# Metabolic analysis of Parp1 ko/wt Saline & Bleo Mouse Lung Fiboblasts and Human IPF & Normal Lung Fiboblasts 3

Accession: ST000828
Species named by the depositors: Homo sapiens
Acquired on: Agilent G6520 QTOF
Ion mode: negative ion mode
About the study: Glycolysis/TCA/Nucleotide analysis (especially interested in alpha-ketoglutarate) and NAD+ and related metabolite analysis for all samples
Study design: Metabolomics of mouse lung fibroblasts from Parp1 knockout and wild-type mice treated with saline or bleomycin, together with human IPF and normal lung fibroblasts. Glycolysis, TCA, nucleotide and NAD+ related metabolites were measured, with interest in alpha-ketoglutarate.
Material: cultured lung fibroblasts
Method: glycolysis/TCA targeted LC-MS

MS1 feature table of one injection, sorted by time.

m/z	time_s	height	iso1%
263.050	1610	1.0e3	-
1005.970	1610	8.9e2	-
197.806	1610	8.7e2	-
248.043	1612	7.5e2	-
281.246	1612	6.3e2	-
195.810	1613	8.4e2	-
192.070	1614	6.6e2	-
263.054	1615	7.1e2	-
984.020	1616	1.5e3	-
996.521	1616	9.8e2	-
882.028	1616	6.2e2	-
1106.000	1617	1.1e3	-
1000.577	1617	6.5e2	-
174.958	1618	1.7e3	-
1007.999	1618	7.1e2	-
635.359	1619	7.4e2	-
285.046	1620	9.1e2	-
186.974	1620	6.3e2	-
288.912	1620	6.0e2	-
1031.014	1621	1.6e3	-
503.272	1621	8.2e2	-
661.370	1622	6.8e2	-
607.375	1622	6.2e2	-
1056.600	1624	1.2e3	-
1034.985	1626	1.0e3	-
515.286	1627	6.6e2	-
433.293	1628	1.0e3	-
281.246	1629	1.5e3	-
1005.962	1629	1.0e3	-
489.284	1629	7.8e2	-
177.039	1629	7.6e2	-
488.283	1629	6.2e2	-
444.241	1630	7.6e2	-
265.148	1631	7.8e2	-
242.218	1631	7.2e2	-
339.031	1631	5.8e2	-
959.987	1632	1.5e3	-
293.177	1632	1.4e3	-
351.221	1632	1.2e3	-
501.264	1632	7.0e2	-
171.101	1633	1.2e3	-
513.295	1633	6.6e2	-
897.021	1634	7.6e2	-
236.174	1634	7.3e2	-
199.169	1634	7.2e2	-
248.047	1635	9.6e2	-
635.352	1635	8.3e2	-
128.034	1636	1.0e3	-
351.219	1636	1.0e3	-
171.137	1636	9.7e2	-
325.183	1636	7.6e2	-
195.810	1636	7.2e2	-
253.215	1637	1.4e3	-
208.071	1637	1.2e3	-
155.945	1637	1.1e3	-
1080.010	1637	6.8e2	-
174.058	1637	6.7e2	-
967.993	1638	1.5e3	-
1008.012	1638	1.0e3	-
470.254	1638	8.4e2	-
299.008	1638	7.9e2	-
487.283	1639	1.6e3	-
115.075	1639	9.1e2	-
581.957	1639	7.8e2	-
755.985	1640	7.2e2	-
437.268	1640	6.3e2	-
663.347	1641	6.6e2	-
116.968	1642	9.2e2	-
1177.236	1642	8.5e2	-
305.019	1642	8.0e2	-
387.023	1642	7.4e2	-
249.157	1642	7.0e2	-
152.935	1642	6.3e2	-
279.230	1643	7.3e2	-
248.044	1644	9.3e2	-
249.161	1645	7.2e2	-
1010.024	1645	6.9e2	-
129.092	1645	6.6e2	-
177.041	1645	6.5e2	-
121.030	1646	6.8e2	-
171.136	1647	1.3e3	-
380.986	1647	6.0e2	-
116.971	1649	8.5e2	-
257.817	1649	7.9e2	-
345.086	1649	6.5e2	-
234.926	1649	6.3e2	-
994.022	1649	6.3e2	-
219.843	1650	7.4e2	-
130.087	1651	6.8e2	-
325.017	1652	1.0e3	-
255.821	1653	9.4e2	-
271.157	1653	8.8e2	-
258.919	1654	1.3e3	-
487.285	1654	1.2e3	-
299.003	1654	8.4e2	-
281.249	1654	8.2e2	-
176.986	1654	7.1e2	-
423.090	1655	7.2e2	-
271.084	1655	6.0e2	-
959.518	1656	9.6e2	43
